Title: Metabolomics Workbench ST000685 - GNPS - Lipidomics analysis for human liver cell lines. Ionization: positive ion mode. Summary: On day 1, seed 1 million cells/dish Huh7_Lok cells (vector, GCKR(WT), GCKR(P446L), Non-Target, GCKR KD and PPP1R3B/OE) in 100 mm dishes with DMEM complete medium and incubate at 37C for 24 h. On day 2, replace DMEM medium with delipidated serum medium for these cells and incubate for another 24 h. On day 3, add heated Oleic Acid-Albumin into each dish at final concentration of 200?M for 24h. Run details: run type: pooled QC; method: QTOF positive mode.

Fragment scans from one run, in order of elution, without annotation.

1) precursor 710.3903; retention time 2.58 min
74.098 185
581.244 27
582.249 20
637.307 37
638.321 13
659.284 286
710.394 999

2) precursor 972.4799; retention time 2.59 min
581.242 112
637.305 999
638.310 200
654.333 325
655.336 67
972.483 145

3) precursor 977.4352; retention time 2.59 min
659.287 999
659.788 31
660.292 214
977.438 794

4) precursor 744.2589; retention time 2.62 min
643.313 21
659.287 533
661.325 14
662.294 14
700.283 136
744.265 999

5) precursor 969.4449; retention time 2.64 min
643.313 137
644.316 24
651.301 120
651.803 43
659.287 467
660.292 92
661.324 72
969.451 999

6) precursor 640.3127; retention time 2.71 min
337.025 16
339.029 20
394.090 14
395.092 24
396.095 14
471.123 14
472.126 14
527.186 62
528.189 106
581.244 14
582.246 13
583.249 136
584.252 445
640.316 999

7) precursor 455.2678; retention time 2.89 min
321.210 999
335.225 150
339.220 284
353.235 39
395.246 276
414.268 37
437.210 27
455.269 744

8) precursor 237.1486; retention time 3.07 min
88.114 397
98.976 999
149.022 774
154.973 132
159.033 733

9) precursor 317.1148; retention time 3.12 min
98.975 64
129.074 58
135.080 45
214.952 19
229.187 58
256.963 322
274.972 123
317.113 999

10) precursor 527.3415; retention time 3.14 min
245.084 65
309.279 27
329.246 9
357.242 15
391.215 20
406.238 10
407.237 41
407.293 15
467.254 36
467.275 42
467.316 15
509.413 29
510.407 40
527.343 999

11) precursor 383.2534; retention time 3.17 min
273.257 22
291.267 30
301.140 67
323.225 999
341.235 397
383.254 426

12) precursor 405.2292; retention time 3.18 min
323.225 999
341.235 379
345.213 157
359.245 58
364.078 23
364.251 68
405.227 958

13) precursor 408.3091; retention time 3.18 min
81.018 155
164.105 118
195.122 155
221.174 650
249.205 308
250.176 943
266.172 342
278.210 302
294.202 152
307.249 153
362.302 324
367.282 132
406.293 165
408.308 999

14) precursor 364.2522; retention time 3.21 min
57.071 65
71.087 32
253.253 47
254.258 82
255.260 170
273.272 58
323.225 819
327.290 67
328.296 34
329.297 999
341.237 347
346.307 45
347.306 693
364.257 59

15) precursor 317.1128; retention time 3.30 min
98.978 134
121.027 136
134.115 48
135.115 24
149.020 617
154.931 26
172.941 109
256.962 675
256.995 66
274.975 526
275.009 103
317.112 999

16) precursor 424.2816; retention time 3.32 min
96.993 63
222.126 72
236.141 22
237.148 885
252.135 60
265.143 44
266.151 222
310.139 37
323.226 203
341.236 93
378.279 56
424.282 999

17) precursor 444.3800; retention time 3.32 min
59.062 933
311.296 25
324.230 70
342.241 25
427.376 22
444.380 999

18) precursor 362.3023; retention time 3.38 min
57.073 44
71.086 15
71.103 15
120.100 20
153.168 30
253.253 196
260.967 20
283.258 77
288.236 62
306.243 64
321.205 33
327.289 484
345.299 320
362.303 999

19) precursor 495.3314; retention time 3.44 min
301.143 41
374.944 27
392.947 70
411.258 29
413.265 413
413.289 10
435.234 39
435.336 29
477.354 41
495.329 999

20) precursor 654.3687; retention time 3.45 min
353.187 74
525.181 51
525.214 53
581.244 179
581.278 173
637.306 814
637.341 999
654.369 154

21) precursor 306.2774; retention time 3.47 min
88.113 93
95.087 19
115.076 64
149.021 566
219.174 272
289.181 135
289.270 135
306.275 999

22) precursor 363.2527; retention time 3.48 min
93.065 11
149.022 129
198.895 17
204.937 8
251.128 66
251.192 70
260.988 29
328.287 32
363.252 999

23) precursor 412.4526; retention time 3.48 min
57.071 8
88.117 7
171.005 7
212.238 10
226.254 16
227.199 53
244.260 61
300.252 104
301.134 6
376.314 10
377.338 31
395.347 21
412.449 999

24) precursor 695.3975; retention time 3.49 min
59.062 48
59.072 11
580.537 130
677.516 51
695.394 999

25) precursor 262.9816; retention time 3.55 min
101.008 107
104.992 518
132.138 76
143.016 44
143.054 135
161.066 88
180.978 80
203.037 61
203.076 64
203.113 64
204.940 85
235.084 46
245.163 47
262.981 999

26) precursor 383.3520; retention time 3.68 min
67.056 67
109.103 371
123.118 53
127.112 77
157.103 74
239.240 55
301.141 999
305.317 41
309.275 63
323.287 64
324.335 64
365.318 45
365.338 159
383.352 535

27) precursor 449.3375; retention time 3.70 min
59.062 999
389.338 55
408.348 67
417.341 98
426.364 85
431.383 21
431.393 52
449.334 945

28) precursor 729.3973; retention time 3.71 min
59.063 39
339.173 10
339.282 10
413.273 9
451.269 11
587.430 6
595.212 13
670.426 7
729.395 999

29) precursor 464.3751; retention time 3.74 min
74.097 348
88.114 42
171.135 40
421.962 25
423.323 999
441.328 21
447.285 141
447.328 20

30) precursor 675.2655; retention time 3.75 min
285.169 21
285.299 7
397.295 10
407.141 76
555.258 16
563.201 6
673.068 11
675.264 999
